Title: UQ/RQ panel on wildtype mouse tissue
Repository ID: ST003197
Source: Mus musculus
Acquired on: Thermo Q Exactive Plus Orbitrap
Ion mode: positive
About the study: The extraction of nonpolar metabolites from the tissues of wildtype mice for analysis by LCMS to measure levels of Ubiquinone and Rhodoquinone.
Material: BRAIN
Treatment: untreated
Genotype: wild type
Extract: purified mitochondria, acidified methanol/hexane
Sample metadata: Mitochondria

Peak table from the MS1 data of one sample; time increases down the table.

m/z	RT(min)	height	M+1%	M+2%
745.572	9.88	4.4e4	-	-
850.474	9.88	1.4e5	-	-
802.450	9.89	8.7e4	-	-
941.483	9.89	1.9e5	-	-
848.454	9.89	9.2e4	-	-
910.562	9.89	7.5e4	-	-
898.481	9.89	7.7e4	-	-
815.547	9.89	4.9e4	-	-
847.474	9.89	4.6e4	-	-
927.452	9.89	4.5e4	-	-
966.479	9.89	4.0e4	-	-
913.443	9.89	1.6e5	-	-
864.430	9.90	1.3e5	-	-
939.467	9.90	1.1e5	-	-
841.420	9.90	6.9e4	-	-
846.465	9.90	5.4e4	-	-
869.456	9.90	4.3e4	-	-
866.445	9.90	1.3e5	-	-
886.542	9.90	1.1e5	-	-
852.481	9.90	6.8e4	76	-
878.552	9.90	4.6e4	-	-
839.423	9.91	7.4e4	-	-
855.430	9.91	5.4e4	-	-
803.431	9.91	8.3e4	-	-
928.449	9.91	4.4e4	-	-
838.433	9.91	1.0e5	-	-
872.456	9.91	7.9e4	-	-
818.583	9.91	5.7e4	-	-
898.484	9.92	7.1e4	63	-
844.442	9.92	6.9e4	-	-
942.484	9.92	1.2e5	-	-
601.515	9.92	1.0e5	-	-
911.576	9.92	6.7e4	-	-
720.371	9.92	3.7e4	-	-
857.435	9.92	6.4e4	-	-
841.427	9.92	6.3e4	-	-
831.585	9.92	6.3e4	-	-
968.475	9.92	4.0e4	-	-
928.592	9.92	3.9e4	-	-
745.575	9.92	3.9e4	-	-
940.467	9.92	9.6e4	-	-
843.431	9.93	5.5e4	-	-
830.427	9.93	6.4e4	-	-
852.499	9.93	6.3e4	-	-
895.472	9.93	4.4e4	-	-
923.492	9.93	3.9e4	-	-
813.677	9.93	1.5e5	-	-
818.561	9.93	6.1e4	-	-
944.484	9.93	5.2e4	-	-
932.481	9.93	5.0e4	-	-
889.570	9.93	6.9e4	-	-
760.213	9.93	4.6e4	-	-
826.477	9.93	4.3e4	-	-
891.635	9.94	5.6e4	-	-
944.470	9.94	5.0e4	-	-
798.583	9.94	1.1e5	-	-
938.456	9.94	5.7e4	-	-
772.580	9.94	1.6e5	-	-
813.701	9.94	1.3e5	-	-
744.561	9.94	8.4e4	-	-
831.563	9.94	6.7e4	-	-
862.562	9.94	5.9e4	-	-
721.575	9.94	5.2e4	-	-
761.875	9.94	3.9e4	-	-
824.464	9.95	5.8e4	-	-
802.449	9.95	8.6e4	-	-
772.600	9.95	1.8e5	-	-
861.550	9.95	8.8e4	-	-
843.447	9.95	6.6e4	-	-
938.462	9.95	5.7e4	-	-
931.487	9.95	5.2e4	90	-
828.542	9.95	1.2e5	-	-
878.557	9.95	5.0e4	-	-
798.565	9.96	1.1e5	-	-
818.576	9.96	6.8e4	-	-
926.453	9.96	4.9e4	-	-
846.480	9.96	5.2e4	-	-
886.544	9.96	1.0e5	-	-
667.363	9.96	5.4e4	-	-
826.466	9.96	4.5e4	-	-
868.470	9.96	4.2e4	-	-
906.603	9.96	8.1e4	-	-
943.489	9.96	6.5e4	83	-
822.453	9.96	6.4e4	-	-
822.606	9.96	5.6e4	-	-
871.471	9.96	4.7e4	-	-
815.556	9.96	4.6e4	-	-
863.532	9.96	3.9e4	-	-
666.360	9.97	1.5e5	-	-
690.506	9.97	1.2e5	-	-
844.456	9.97	6.3e4	-	-
865.450	9.97	4.4e4	-	-
901.543	9.97	4.9e4	-	-
786.492	9.97	1.5e5	-	-
856.435	9.97	6.9e4	-	-
925.503	9.97	5.5e4	-	-
903.595	9.97	1.2e5	-	-
852.490	9.97	5.0e4	-	-
772.580	9.98	1.8e5	-	-
798.583	9.98	1.1e5	-	-
911.577	9.98	7.8e4	-	-
857.427	9.98	3.9e4	-	-
822.615	9.98	5.8e4	-	-
815.547	9.98	4.4e4	-	-
843.447	9.98	4.2e4	-	-
706.395	9.98	6.8e4	-	-
884.744	9.98	4.1e4	-	-
854.421	9.98	3.7e4	-	-
773.581	9.99	8.5e4	-	-
760.294	9.99	5.9e4	71	-
895.480	9.99	3.7e4	-	-
903.569	9.99	1.1e5	-	-
867.461	9.99	4.8e4	-	-
820.597	9.99	1.4e5	-	-
932.498	9.99	5.0e4	-	-
898.471	10.00	5.1e4	-	-
864.453	10.00	6.1e4	-	-
889.591	10.00	8.8e4	-	-
912.442	10.00	6.3e4	-	-
914.441	10.01	6.6e4	-	-
822.599	10.01	4.6e4	-	-
944.488	10.01	4.6e4	-	-
886.539	10.01	1.2e5	-	-
912.417	10.01	7.4e4	-	-
738.507	10.01	4.7e4	-	-
842.577	10.01	1.2e5	-	-
920.564	10.01	7.4e4	-	-
948.738	10.01	3.9e4	-	-
941.505	10.02	1.4e5	-	-
966.547	10.02	9.4e4	-	-
968.564	10.02	7.8e4	-	-
942.485	10.02	7.0e4	-	-
964.528	10.02	7.0e4	-	-
916.516	10.02	5.4e4	-	-
869.468	10.02	3.7e4	-	-
923.724	10.02	5.7e4	-	-
856.569	10.02	1.5e5	44	-
783.062	10.02	6.2e4	-	-
967.533	10.02	5.0e4	-	-
879.496	10.02	4.1e4	-	-
763.496	10.02	1.3e5	-	-
770.058	10.02	4.8e4	-	-
903.496	10.02	1.5e5	-	-
872.529	10.02	1.1e5	-	-
773.506	10.02	7.1e4	-	-
871.451	10.02	3.9e4	-	-
762.482	10.03	1.6e5	-	-
900.549	10.03	8.8e4	-	-
826.568	10.03	6.4e4	-	-
822.515	10.03	6.2e4	-	-
970.470	10.03	5.8e4	84	-
960.463	10.03	4.3e4	-	-
931.526	10.03	1.8e5	56	-
893.530	10.03	1.3e5	-	-
929.495	10.03	1.1e5	-	-
870.435	10.03	7.7e4	-	-
878.461	10.03	7.1e4	-	-
930.511	10.03	6.4e4	-	-
928.454	10.03	6.4e4	-	-
866.433	10.03	6.4e4	-	-
954.461	10.03	4.8e4	-	-
822.500	10.03	4.6e4	-	-
940.528	10.03	1.7e5	-	-
854.580	10.03	1.6e5	45	-
861.528	10.03	1.2e5	-	-
820.567	10.03	1.2e5	-	-
819.509	10.03	1.0e5	-	-
815.542	10.03	7.3e4	-	-
873.534	10.03	5.1e4	-	-
632.317	10.03	5.0e4	-	-
980.436	10.03	4.1e4	-	-
922.721	10.03	9.9e4	-	-
894.489	10.03	5.0e4	-	-
938.442	10.03	4.6e4	-	-
794.058	10.03	3.7e4	-	-
795.572	10.03	6.1e4	-	-
916.501	10.03	4.7e4	-	-
862.545	10.04	9.9e4	-	-
738.495	10.04	6.7e4	-	-
968.549	10.04	5.2e4	-	-
965.498	10.04	4.2e4	-	-
818.535	10.04	1.7e5	-	-
911.563	10.04	1.6e5	-	-
883.528	10.04	1.5e5	-	-
933.543	10.04	9.1e4	82	-
874.706	10.04	7.1e4	-	-
912.443	10.04	6.0e4	-	-
901.551	10.04	5.2e4	-	-
664.345	10.04	4.7e4	-	-
908.526	10.04	1.9e5	-	-
782.271	10.04	5.5e4	-	-
843.566	10.04	4.8e4	-	-
619.308	10.04	3.9e4	-	-
935.526	10.04	4.0e4	-	-
925.507	10.05	6.4e4	-	-
864.463	10.05	3.7e4	-	-
801.535	10.05	5.6e4	-	-
847.538	10.05	4.9e4	-	-
903.574	10.05	1.4e5	-	-
836.414	10.05	4.4e4	-	-
